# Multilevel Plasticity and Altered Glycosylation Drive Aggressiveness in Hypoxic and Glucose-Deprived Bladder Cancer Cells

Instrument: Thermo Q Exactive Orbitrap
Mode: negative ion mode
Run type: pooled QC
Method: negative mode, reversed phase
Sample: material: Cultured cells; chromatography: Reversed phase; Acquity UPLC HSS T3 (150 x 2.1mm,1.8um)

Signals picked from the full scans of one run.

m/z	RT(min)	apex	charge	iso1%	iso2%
312.825	0.84	3.2e5	-	-	-
300.050	0.84	3.0e5	-	-	-
148.863	0.84	2.9e5	-	-	-
221.975	0.84	2.8e5	-	-	-
130.888	0.84	2.7e5	-	-	-
172.889	0.84	2.7e5	-	-	-
130.924	0.84	2.7e5	-	-	-
326.990	0.84	2.6e5	-	-	-
292.840	0.84	2.1e5	-	-	-
158.911	0.84	1.8e5	-	-	-
350.942	0.84	1.8e5	-	-	-
273.039	0.84	1.7e5	-	-	-
302.774	0.84	1.5e5	-	-	-
252.906	0.84	1.4e5	-	-	-
399.976	0.84	1.2e5	-	-	-
306.816	0.86	5.5e5	-	-	-
259.014	0.86	5.5e5	-	-	-
378.004	0.86	5.0e5	-	-	-
206.870	0.86	4.4e5	-	-	-
343.996	0.86	3.6e5	-	-	-
208.867	0.86	3.2e5	-	-	-
284.843	0.86	3.1e5	-	-	-
230.840	0.86	2.4e5	-	-	-
168.981	0.86	2.4e5	-	-	-
334.929	0.86	2.0e5	-	-	-
304.771	0.86	1.9e5	-	-	-
364.775	0.86	1.8e5	-	-	-
199.792	0.86	1.7e5	-	-	-
319.812	0.86	1.4e5	-	-	-
362.960	0.86	1.3e5	-	-	-
268.871	0.86	1.3e5	-	-	-
243.818	0.86	1.3e5	-	-	-
286.840	0.86	1.3e5	-	-	-
172.880	0.86	1.2e5	-	-	-
243.028	0.88	4.8e5	-	-	-
223.822	0.88	4.8e5	-	-	-
224.839	0.88	4.3e5	-	-	-
322.115	0.88	4.1e5	-	-	-
208.858	0.88	3.4e5	-	-	-
195.782	0.88	2.9e5	-	-	-
442.978	0.88	2.8e5	-	-	-
199.774	0.88	1.7e5	-	-	-
252.964	0.90	5.5e5	-	-	-
195.818	0.90	5.5e5	-	-	-
268.861	0.90	4.6e5	-	-	-
115.003	0.90	4.4e5	-	-	-
96.948	0.90	3.9e5	-	-	-
197.778	0.90	3.4e5	-	-	-
314.887	0.90	3.2e5	-	-	-
192.872	0.90	3.0e5	-	-	-
96.954	0.90	2.9e5	-	-	-
158.920	0.90	2.5e5	-	-	-
160.917	0.90	2.1e5	-	-	-
270.858	0.90	2.0e5	-	-	-
192.880	0.90	1.9e5	-	-	-
174.915	0.90	1.8e5	-	-	-
254.881	0.90	1.3e5	-	-	-
621.962	0.90	1.2e5	-	-	-
290.843	0.92	5.1e5	-	-	-
206.860	0.92	4.5e5	-	-	-
197.884	0.92	4.0e5	-	-	-
283.826	0.92	3.7e5	-	-	-
254.872	0.92	3.7e5	-	-	-
256.839	0.92	3.2e5	-	-	-
195.739	0.92	3.0e5	-	-	-
226.862	0.92	2.6e5	-	-	-
305.808	0.92	2.5e5	-	-	-
283.836	0.92	2.3e5	-	-	-
283.817	0.92	2.1e5	-	-	-
144.909	0.92	2.1e5	-	-	-
202.900	0.92	2.0e5	-	-	-
184.860	0.92	1.9e5	-	-	-
199.882	0.92	1.9e5	-	-	-
199.818	0.92	1.8e5	-	-	-
175.873	0.92	1.6e5	-	-	-
285.824	0.92	1.5e5	-	-	-
202.909	0.92	1.3e5	-	-	-
261.796	0.92	1.0e5	-	-	-
156.903	0.92	8.9e4	-	-	-
174.905	0.94	5.4e5	-	-	-
377.994	0.94	5.3e5	-	-	-
217.909	0.94	5.0e5	-	-	-
268.852	0.94	4.9e5	-	-	-
358.841	0.94	4.5e5	-	-	-
244.815	0.94	4.5e5	-	-	-
286.821	0.94	4.5e5	-	-	-
368.797	0.94	4.5e5	-	-	-
338.845	0.94	4.1e5	-	-	-
368.807	0.94	4.0e5	-	-	-
247.839	0.94	3.9e5	-	-	-
472.782	0.94	3.7e5	-	-	-
257.802	0.94	3.6e5	-	-	-
195.927	0.94	3.4e5	-	-	-
185.859	0.94	3.3e5	-	-	-
170.883	0.94	3.2e5	-	-	-
200.936	0.94	3.2e5	-	-	-
259.799	0.94	3.2e5	-	-	-
338.836	0.94	3.2e5	-	-	-
316.873	0.94	3.0e5	-	-	-
197.836	0.94	3.0e5	-	-	-
